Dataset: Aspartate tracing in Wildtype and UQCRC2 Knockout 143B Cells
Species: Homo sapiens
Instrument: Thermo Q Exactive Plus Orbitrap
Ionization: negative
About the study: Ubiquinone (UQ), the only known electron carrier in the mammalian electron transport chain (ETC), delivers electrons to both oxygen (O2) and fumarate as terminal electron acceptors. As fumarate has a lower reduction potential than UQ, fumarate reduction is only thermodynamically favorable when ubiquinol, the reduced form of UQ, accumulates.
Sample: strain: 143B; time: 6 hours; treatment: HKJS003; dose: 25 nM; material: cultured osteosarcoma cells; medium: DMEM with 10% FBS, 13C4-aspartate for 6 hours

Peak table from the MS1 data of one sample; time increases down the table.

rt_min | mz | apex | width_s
5.63 | 199.071 | 5.3e4 | 14
5.63 | 124.050 | 5.2e4 | 12
5.63 | 81.044 | 5.0e4 | 20
5.63 | 125.034 | 3.8e4 | 9
5.63 | 144.065 | 3.5e4 | 19
5.63 | 126.055 | 3.5e4 | 16
5.63 | 166.060 | 2.7e4 | 32
5.64 | 317.078 | 1.0e5 | 25
5.66 | 190.009 | 6.6e4 | 30
5.66 | 114.935 | 5.2e4 | 29
5.66 | 128.081 | 3.2e4 | 16
5.66 | 302.060 | 3.0e4 | 14
5.66 | 142.094 | 2.5e4 | 20
5.66 | 132.092 | 2.3e4 | 7
5.68 | 368.107 | 4.7e4 | 13
5.68 | 168.014 | 4.4e4 | 26
5.68 | 317.044 | 3.4e4 | 13
5.68 | 127.896 | 3.1e4 | 22
5.69 | 315.049 | 7.0e4 | 10
5.71 | 146.965 | 2.4e5 | 7
5.71 | 148.050 | 9.0e4 | 9
5.71 | 165.990 | 6.6e4 | 26
5.71 | 92.024 | 6.6e4 | 9
5.71 | 388.116 | 3.9e4 | 14
5.71 | 162.956 | 3.5e4 | 41
5.71 | 238.094 | 3.2e4 | 16
5.71 | 128.024 | 2.5e4 | 6
5.71 | 165.091 | 2.3e4 | 9
5.71 | 247.093 | 2.9e4 | 16
5.73 | 128.029 | 1.5e5 | 12
5.73 | 157.129 | 7.2e4 | 23
5.73 | 128.027 | 6.6e4 | 13
5.73 | 128.042 | 5.8e4 | 14
5.73 | 157.112 | 3.2e4 | 6
5.73 | 267.073 | 3.2e4 | 14
5.73 | 322.068 | 3.0e4 | 16
5.73 | 122.043 | 2.8e4 | 17
5.73 | 184.061 | 2.7e4 | 19
5.73 | 317.015 | 2.3e4 | 19
5.75 | 125.899 | 5.3e4 | 13
